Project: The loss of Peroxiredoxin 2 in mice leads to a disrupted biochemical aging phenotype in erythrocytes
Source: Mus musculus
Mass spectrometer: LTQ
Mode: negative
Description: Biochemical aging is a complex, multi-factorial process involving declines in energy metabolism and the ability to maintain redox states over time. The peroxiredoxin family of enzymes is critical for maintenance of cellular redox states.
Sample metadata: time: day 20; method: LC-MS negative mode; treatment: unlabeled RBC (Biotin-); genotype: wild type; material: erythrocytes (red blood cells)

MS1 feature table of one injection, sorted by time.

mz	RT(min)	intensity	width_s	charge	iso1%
154.2	4.08	2.4e3	6	-	-
449.6	4.08	1.7e3	3	-	-
280.6	4.08	1.4e3	3	-	-
650.6	4.08	1.3e3	3	-	-
455.5	4.08	1.3e3	6	-	-
374.6	4.08	1.2e3	12	-	-
398.9	4.08	1.2e3	2	-	-
322.7	4.08	1.2e3	3	-	-
428.5	4.08	1.1e3	3	-	-
866.2	4.08	1.0e3	2	-	-
544.4	4.08	1.0e3	3	-	-
512.1	4.08	9.9e2	1	-	-
657.3	4.08	9.8e2	4	-	-
562.3	4.08	9.8e2	2	-	-
355.1	4.08	9.6e2	3	-	-
667.3	4.08	9.1e2	5	-	-
509.8	4.08	1.5e3	2	-	-
395.7	4.08	1.1e3	10	-	-
496.6	4.08	1.0e3	3	-	-
374.4	4.09	1.0e3	7	-	-
604.1	4.10	4.3e3	3	-	-
268.3	4.10	1.8e3	4	-	-
482.6	4.10	1.4e3	4	1	39
336.0	4.10	1.2e3	2	-	-
530.3	4.10	1.1e3	2	-	-
535.0	4.10	9.4e2	2	-	-
303.5	4.11	1.6e3	4	-	-
426.5	4.11	1.1e3	4	-	-
587.8	4.11	9.1e3	2	-	-
686.2	4.11	3.0e3	2	1	31
293.3	4.11	2.1e3	3	-	-
302.8	4.11	1.6e3	3	-	-
262.4	4.11	1.1e3	4	-	-
574.2	4.11	1.1e3	4	-	-
294.1	4.11	1.0e3	6	-	-
631.8	4.11	9.4e2	2	-	-
605.0	4.12	1.3e3	4	-	-
264.7	4.12	1.2e3	4	-	-
306.2	4.12	9.9e2	4	-	-
344.8	4.13	1.9e3	1	-	-
662.9	4.13	1.4e3	3	-	-
362.7	4.13	1.3e3	3	-	-
493.8	4.13	1.1e3	13	-	-
473.0	4.13	9.6e2	2	-	-
426.9	4.14	1.6e3	5	-	-
376.7	4.14	1.0e3	5	-	-
381.0	4.14	9.5e2	6	-	-
470.7	4.14	9.1e2	5	-	-
363.7	4.14	1.9e3	9	-	-
343.8	4.14	1.5e3	3	-	-
246.4	4.14	1.4e3	2	-	-
434.1	4.14	1.2e3	8	-	-
502.4	4.15	1.9e3	3	-	-
193.1	4.15	1.7e3	17	-	-
339.2	4.15	1.1e3	5	-	-
287.2	4.15	1.0e3	4	-	-
342.2	4.15	9.2e2	7	-	-
314.8	4.16	3.2e3	1	-	-
142.2	4.16	1.8e3	4	-	-
398.4	4.16	1.2e3	5	-	-
495.9	4.16	1.1e3	4	-	-
431.0	4.16	1.1e3	5	-	-
518.1	4.16	9.4e2	5	-	-
162.2	4.17	6.1e3	3	-	-
456.6	4.17	1.3e3	3	-	-
519.3	4.17	1.2e3	3	-	-
397.4	4.17	9.8e2	3	-	-
313.2	4.17	5.4e3	4	-	-
280.5	4.17	2.5e3	5	-	-
272.5	4.17	1.3e3	3	-	-
423.5	4.17	1.1e3	4	-	-
236.1	4.17	1.1e3	7	-	-
357.6	4.17	1.0e3	6	-	-
530.3	4.17	1.0e3	4	-	-
412.8	4.17	1.0e3	8	-	-
457.2	4.17	9.9e2	3	-	-
574.8	4.17	9.5e2	5	-	-
314.3	4.18	3.4e3	4	-	-
439.9	4.18	2.1e3	6	-	-
266.7	4.18	1.8e3	6	-	-
379.0	4.18	1.6e3	4	-	-
343.2	4.18	1.4e3	13	-	-
367.5	4.18	1.4e3	5	-	-
372.0	4.18	1.3e3	3	-	-
478.7	4.18	1.2e3	5	-	-
403.4	4.18	1.1e3	3	-	-
489.9	4.18	1.1e3	3	-	-
415.1	4.18	1.0e3	7	-	-
386.9	4.18	1.0e3	6	-	-
436.8	4.18	1.0e3	9	-	-
670.3	4.18	9.9e2	4	-	-
426.2	4.18	9.8e2	4	-	-
384.2	4.18	9.1e2	7	-	-
370.7	4.19	1.6e3	7	-	-
416.2	4.19	1.0e3	5	-	-
437.7	4.19	9.7e2	3	-	-
308.6	4.19	9.5e2	6	-	-
546.0	4.19	9.2e2	6	-	-
478.4	4.19	9.1e2	8	-	-
419.4	4.20	1.2e3	3	-	-
